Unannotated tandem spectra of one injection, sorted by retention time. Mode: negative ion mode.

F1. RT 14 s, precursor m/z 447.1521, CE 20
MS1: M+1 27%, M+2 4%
large	299.059 225.055 299.080 133.045
medium	411.063 179.040

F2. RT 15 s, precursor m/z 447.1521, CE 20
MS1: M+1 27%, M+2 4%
large	189.055 255.070 300.059 274.073
medium	255.022 285.047 287.223 357.059 298.032 227.031 327.062 133.050 255.034 267.074 284.047 299.050 201.025 225.067 286.034 328.054

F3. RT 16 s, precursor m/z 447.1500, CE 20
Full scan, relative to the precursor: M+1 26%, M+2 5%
large	357.068 255.025 299.075 285.028 358.061
medium	133.045 241.050 227.988 327.050 211.045 339.068 227.041 284.041 298.014

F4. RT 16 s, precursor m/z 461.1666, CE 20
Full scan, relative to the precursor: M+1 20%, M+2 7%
large	298.043
medium	225.117 151.011

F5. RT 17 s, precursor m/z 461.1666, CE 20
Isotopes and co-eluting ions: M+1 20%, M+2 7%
large	147.069 158.979
medium	341.061 297.056 403.065

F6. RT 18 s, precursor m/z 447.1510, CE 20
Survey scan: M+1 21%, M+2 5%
large	285.060 161.023 357.064
medium	180.038 357.039 370.052 327.044 328.041 179.032 213.061 299.050 302.330 225.065 285.123 339.051 151.003

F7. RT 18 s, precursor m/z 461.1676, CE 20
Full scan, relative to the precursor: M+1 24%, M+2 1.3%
large	261.033

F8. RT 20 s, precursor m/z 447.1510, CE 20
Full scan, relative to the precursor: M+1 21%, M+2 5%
large	393.042 297.043
medium	285.035 141.933 299.061 286.034 285.181 227.039 327.059 240.051 149.029 255.032 270.006 256.034

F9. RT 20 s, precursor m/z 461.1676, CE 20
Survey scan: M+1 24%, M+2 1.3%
large	239.027 148.045 133.050 271.986 342.038

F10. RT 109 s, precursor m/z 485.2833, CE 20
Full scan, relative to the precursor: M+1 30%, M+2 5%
large	485.286
medium	469.256
small	470.257 421.313 280.139 456.237 280.122 471.258 428.205 422.316 378.256 413.189 275.248 199.808 453.228 189.133 281.130 280.099 150.846 135.061

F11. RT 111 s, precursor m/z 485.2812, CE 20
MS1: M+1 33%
large	485.285
medium	469.259
small	470.261 421.301 280.123 391.400 413.177 456.238 415.195 454.208 296.780 429.226 475.881 266.108 349.225 427.211 477.014 481.447 281.133

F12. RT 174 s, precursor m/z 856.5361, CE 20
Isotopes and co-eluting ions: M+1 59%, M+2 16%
large	347.256 822.522 823.533
medium	277.221 365.270 348.265
small	279.204 140.005 185.152 277.200 348.249 824.537 278.233 365.292 366.280 474.267 152.186 769.464 822.688 267.202 491.225 278.211 457.272 456.262 474.291 249.187 365.188 818.677 825.523 382.143 196.039 279.185 823.708 312.187 561.165 642.414

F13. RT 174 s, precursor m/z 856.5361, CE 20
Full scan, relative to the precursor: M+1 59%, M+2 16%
large	822.528 347.261
medium	277.216 823.534 348.263 365.275 278.209
small	824.545 824.502 365.410 366.280 456.252 823.693 140.014 267.192 278.229 268.273 196.036 270.724 366.361 227.022 268.206 311.195 546.309 279.228 366.205 455.944 836.263 562.074 311.176 562.328 312.173 545.337 430.173

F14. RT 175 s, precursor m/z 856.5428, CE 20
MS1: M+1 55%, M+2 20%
large	822.531 347.262
medium	277.217 823.542 365.268
small	348.261 278.224 278.200 267.202 825.554 347.379 562.319 824.547 769.432 347.304 532.287 391.229 365.187 490.228 136.045 349.269 562.278 474.246 474.954 563.323 309.050 456.252 823.403 598.344 367.265 431.210 822.808 621.772 329.252 180.041 279.203

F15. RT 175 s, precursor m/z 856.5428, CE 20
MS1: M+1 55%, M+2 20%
large	822.536 277.217 347.260
medium	823.541 348.267 824.561 856.541
small	278.220 366.266 474.272 347.358 365.286 349.274 293.174 365.254 562.312 770.447 311.178 559.332 293.262 364.193 475.256 337.774 490.223 279.212 562.347 456.246 127.079 474.229

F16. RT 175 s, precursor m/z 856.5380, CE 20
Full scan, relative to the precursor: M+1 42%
large	822.539 347.259
medium	277.219 823.542 365.279 348.260
small	824.524 824.670 278.213 824.491 856.539 768.458 456.271 563.320 474.270 373.246 562.332 824.576 400.223 641.374 275.209 823.690 178.035 544.331 771.366 562.282 245.823 366.272 769.451 475.286 707.023 181.118 521.225 589.648 771.414 121.996

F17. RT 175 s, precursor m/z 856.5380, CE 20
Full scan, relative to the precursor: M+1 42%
large	822.529 347.258
medium	823.538 277.219 348.264 365.267 824.538 856.530 310.233 278.219
small	474.258 311.189 562.372 196.040 713.405 823.413 423.052 366.288 447.184 825.687 640.411 177.124 366.396 490.222 364.187 435.411 601.652 637.107 347.369 515.656 360.778 121.985 185.158 348.205 475.265 563.331

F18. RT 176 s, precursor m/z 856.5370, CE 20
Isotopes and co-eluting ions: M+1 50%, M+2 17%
large	822.524 347.260 277.218
medium	823.538 365.260 140.007 348.254
small	348.271 366.289 824.547 823.479 313.233 365.429 278.210 278.233 311.185 267.195 269.998 347.387 822.630 294.189 738.417 291.186 347.208 768.443 747.532 819.065 575.356 197.040 246.726 117.921 363.259 563.337 599.374 746.260 292.046

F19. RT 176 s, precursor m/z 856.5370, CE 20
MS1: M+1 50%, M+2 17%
large	822.527 277.220 347.259 823.539
medium	278.225 824.562 365.267
small	311.199 366.262 824.515 348.268 141.094 837.811 825.555 475.265 121.041 822.386 725.373 223.180 562.331 279.229 391.276 769.431 366.303 803.555 837.496 348.233 544.305 213.963 285.183 456.257 502.280 518.366 140.016 364.199

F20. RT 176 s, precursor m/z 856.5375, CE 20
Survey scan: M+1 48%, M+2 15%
large	822.535 347.262 277.217 823.542
medium	348.266 278.221 824.538 365.270
small	303.267 294.165 626.386 474.257 456.271 825.570 490.216 311.193 284.077 545.354 797.305 768.449 823.448 185.164 532.382 740.447 140.021 769.456 247.169 366.274 322.139 515.273 762.354 306.126 185.153 349.270 367.263 341.357

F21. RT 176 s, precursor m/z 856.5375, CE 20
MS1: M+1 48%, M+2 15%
large	822.530 277.217 823.525
medium	347.267 347.249 348.261 365.270 856.536 824.547
small	293.184 823.743 278.221 823.588 366.323 279.234 562.312 822.602 475.262 366.277 471.941 825.532 823.645 267.806 196.038 364.190 277.172 641.406 348.944 349.272 824.620 178.026 467.150 770.472 227.169 570.155 577.053

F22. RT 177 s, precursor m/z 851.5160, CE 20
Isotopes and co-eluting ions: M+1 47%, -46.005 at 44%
large	277.222 291.195
medium	851.524 831.482 347.272 292.193 842.475 527.305 788.529 101.019 528.279 805.496 277.176
small	302.307 527.255 787.520 292.215 835.530 235.092 510.274 106.847 310.051 787.457 828.401 840.537 255.234 316.742 771.514 275.209 208.945 458.689 819.290 128.060

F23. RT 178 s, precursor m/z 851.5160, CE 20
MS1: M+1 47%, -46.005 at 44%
large	404.400 277.215 350.282
medium	305.893 294.911 292.200 750.411 849.502 527.258 296.234

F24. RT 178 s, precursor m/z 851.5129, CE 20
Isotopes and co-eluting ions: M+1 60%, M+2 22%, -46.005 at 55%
large	291.191 277.215
medium	291.207 789.509 292.214 527.290 805.533 171.109 276.190 278.217 750.218 233.166 247.194 145.956 171.916 253.093 681.689 235.085 255.225 279.232 602.813 788.472
small	292.187 347.267 787.481

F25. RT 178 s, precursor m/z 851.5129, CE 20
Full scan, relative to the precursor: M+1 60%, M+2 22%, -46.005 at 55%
large	291.190
medium	166.138 180.902 277.226 790.543 292.207 253.092 176.847 728.432 233.227
small	594.537 741.957

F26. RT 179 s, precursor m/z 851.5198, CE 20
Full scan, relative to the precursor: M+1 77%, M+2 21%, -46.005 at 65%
large	291.196 277.221
medium	787.469 835.533 787.518 836.517 235.092
small	253.094 513.307 736.406 789.492 806.554 833.512 841.519 136.993 805.487 806.495 528.286 176.842 788.483 121.099 278.205 842.499 162.096 318.180 788.530 827.519 279.227 292.192 509.309 580.533 783.460 805.527 809.449 835.470

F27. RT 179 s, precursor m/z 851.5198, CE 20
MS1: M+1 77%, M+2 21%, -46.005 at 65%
large	787.491 343.155 292.212 291.204 291.189
medium	177.127 232.040 111.084 278.895 277.225 201.007 534.993 848.445

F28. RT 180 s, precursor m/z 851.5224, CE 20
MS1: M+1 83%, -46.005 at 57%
large	851.524 291.189 277.217
medium	291.158 788.485 790.996 846.411 292.211 527.287 185.937 307.195 292.191 827.523 825.508 787.458
small	277.341 634.415 136.976 833.482 841.519 306.915 139.024 805.517 828.048 509.267 806.529 827.862 842.499 116.928 253.097 790.513

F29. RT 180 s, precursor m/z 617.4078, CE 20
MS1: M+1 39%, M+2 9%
large	460.144 548.144
medium	112.683 257.066

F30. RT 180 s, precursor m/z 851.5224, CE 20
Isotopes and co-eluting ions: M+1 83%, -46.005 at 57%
large	199.137
medium	266.233 835.440 767.425 513.320 278.227 277.217 161.041 291.192 835.531

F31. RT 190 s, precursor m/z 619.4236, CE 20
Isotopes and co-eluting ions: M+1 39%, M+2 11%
large	619.429 252.127
medium	348.926 582.728

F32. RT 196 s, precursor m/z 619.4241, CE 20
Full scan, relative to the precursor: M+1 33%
large	391.222

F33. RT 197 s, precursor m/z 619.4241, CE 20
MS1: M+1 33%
large	618.229

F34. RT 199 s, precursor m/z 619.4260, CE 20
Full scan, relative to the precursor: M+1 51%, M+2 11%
large	475.033

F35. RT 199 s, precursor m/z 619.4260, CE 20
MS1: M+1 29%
large	309.080
medium	485.282 538.283

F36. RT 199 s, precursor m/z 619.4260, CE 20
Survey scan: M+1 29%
large	322.736

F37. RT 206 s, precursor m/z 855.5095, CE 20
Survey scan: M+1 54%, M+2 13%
large	855.511
medium	279.233 241.015 277.219
small	152.994 315.021 577.272 415.225 297.035 595.282 413.212 298.047 259.018 595.319 416.222 280.253 405.244 222.993 814.269 577.325 578.286 224.000 511.048 242.010 277.000 277.274 223.009 579.289 315.061 417.237 164.103 259.043 414.201 485.875 575.284 415.170

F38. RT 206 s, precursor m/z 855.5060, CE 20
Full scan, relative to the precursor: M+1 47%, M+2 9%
large	855.512
medium	279.233 241.010 277.221
small	277.202 577.282 416.239 280.244 415.224 259.022 298.045 241.029 171.141 278.215 153.999 152.992 575.244 345.295 297.045 224.001 302.079 153.002 789.490 242.018 718.856 222.996 278.231 597.321 824.527 275.196 627.570 693.472 413.232 580.289 347.259 595.302

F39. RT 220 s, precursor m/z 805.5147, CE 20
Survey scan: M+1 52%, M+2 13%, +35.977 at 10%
large	277.221 263.203 253.093 278.217
medium	167.005 514.304 291.223 218.155 319.220 278.203 614.221 513.318 499.272 637.275
small	279.209 479.476

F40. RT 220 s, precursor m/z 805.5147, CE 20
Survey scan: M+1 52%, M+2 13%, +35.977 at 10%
large	263.202
medium	378.160 673.320 277.226 278.218 805.508 529.203 277.206 481.139 255.235 193.918 714.379 253.098 738.505 254.107 297.045 511.887 278.200 728.348 760.517 511.195

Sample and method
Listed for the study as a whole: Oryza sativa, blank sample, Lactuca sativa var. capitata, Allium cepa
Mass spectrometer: Waters Xevo G2 Q-Tof
This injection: organism: Citrullus lanatus subsp. Vulgaris; cultivar: sugar moon; growth med: soil (promix and vermiculite); tissue: leaf, stem
Title: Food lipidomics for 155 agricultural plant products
